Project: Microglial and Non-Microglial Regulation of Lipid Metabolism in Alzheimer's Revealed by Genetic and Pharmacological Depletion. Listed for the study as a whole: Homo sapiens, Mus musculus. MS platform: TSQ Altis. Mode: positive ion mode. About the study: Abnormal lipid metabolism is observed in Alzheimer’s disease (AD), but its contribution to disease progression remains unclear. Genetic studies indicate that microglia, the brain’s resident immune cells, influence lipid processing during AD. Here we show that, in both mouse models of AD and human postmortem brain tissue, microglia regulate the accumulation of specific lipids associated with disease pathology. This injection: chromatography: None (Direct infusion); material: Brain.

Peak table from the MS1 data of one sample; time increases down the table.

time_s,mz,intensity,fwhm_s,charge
1,500.3,7.5e5,9,-
2,779.1,4.4e5,2,-
2,623.3,4.3e5,12,-
3,578.4,4.4e5,3,-
4,893.4,3.1e5,7,-
5,644.4,5.3e5,13,-
5,585.5,5.0e5,4,-
6,820.0,3.9e5,6,-
6,542.1,3.2e5,6,-
7,513.7,3.8e5,8,-
7,939.4,3.6e5,14,-
7,608.8,3.3e5,7,-
8,850.1,3.6e5,5,-
8,863.8,3.2e5,6,-
9,948.5,5.7e5,7,-
9,684.8,5.4e5,4,-
9,607.8,5.2e5,6,-
10,578.3,5.9e5,28,-
10,643.6,5.6e5,8,-
10,665.0,4.1e5,5,-
10,560.4,7.7e5,30,-
10,934.5,4.5e5,43,-
10,588.2,4.3e5,5,-
10,639.0,4.0e5,9,-
10,597.7,3.7e5,4,-
10,886.4,3.7e5,7,-
10,620.0,3.3e5,6,-
10,940.1,3.1e5,9,-
11,558.9,1.0e6,6,-
11,900.9,4.8e5,2,-
11,627.7,4.2e5,5,-
11,626.8,4.0e5,6,-
11,535.6,3.9e5,9,-
11,594.6,3.8e5,7,-
11,907.3,3.0e5,7,-
11,649.5,3.8e5,5,-
11,981.9,3.1e5,9,-
12,557.6,7.3e5,8,-
12,556.9,7.1e5,7,-
12,550.6,6.5e5,10,-
12,691.1,3.8e5,7,-
12,624.1,3.4e5,5,-
12,988.1,2.9e5,5,-
12,913.6,7.7e5,4,-
12,912.6,7.3e5,2,-
12,554.0,5.1e5,18,-
12,715.0,3.8e5,8,-
12,962.4,3.7e5,15,-
12,877.0,3.0e5,3,-
13,516.4,5.3e5,5,-
13,508.4,4.8e5,5,-
13,541.1,4.3e5,9,-
13,728.9,4.0e5,4,-
13,823.0,3.5e5,7,-
13,773.8,4.4e5,5,-
13,884.5,4.1e5,35,-
13,825.8,2.9e5,4,-
14,551.6,4.0e5,3,-
14,667.7,3.6e5,4,-
14,772.5,9.4e5,22,-
14,691.4,4.9e5,27,-
14,655.1,4.7e5,4,-
14,718.4,4.4e5,15,-
14,552.4,4.4e5,6,-
14,640.7,4.3e5,15,-
14,712.8,4.1e5,8,-
14,931.7,3.8e5,10,-
15,564.7,5.3e5,3,-
15,629.1,4.6e5,8,-
15,977.3,4.0e5,3,-
15,996.6,3.1e5,12,-
15,649.9,2.9e5,4,-
15,533.5,5.1e5,4,-
15,971.4,3.6e5,6,-
16,726.4,1.0e6,3,-
16,725.4,9.0e5,6,-
16,961.5,6.0e5,5,-
16,683.9,4.9e5,6,-
16,963.1,3.1e5,6,-
16,559.4,1.1e6,4,-
16,578.9,4.6e5,14,-
16,651.9,3.6e5,6,-
16,654.1,3.2e5,3,-
17,647.3,9.9e5,4,1
17,893.4,5.0e5,12,-
17,895.1,3.3e5,7,-
17,957.2,2.9e5,6,-
17,600.7,2.9e5,5,-
17,639.9,3.2e5,7,-
18,886.5,7.8e5,5,-
18,885.5,6.0e5,5,-
18,692.1,4.3e5,4,-
18,944.2,3.6e5,5,-
18,910.4,3.4e5,21,-
18,518.3,8.3e5,13,-
18,730.4,7.7e5,11,-
18,561.0,6.2e5,4,-
18,646.4,5.9e5,22,-
18,941.8,3.3e5,5,-
19,690.9,3.8e5,4,-
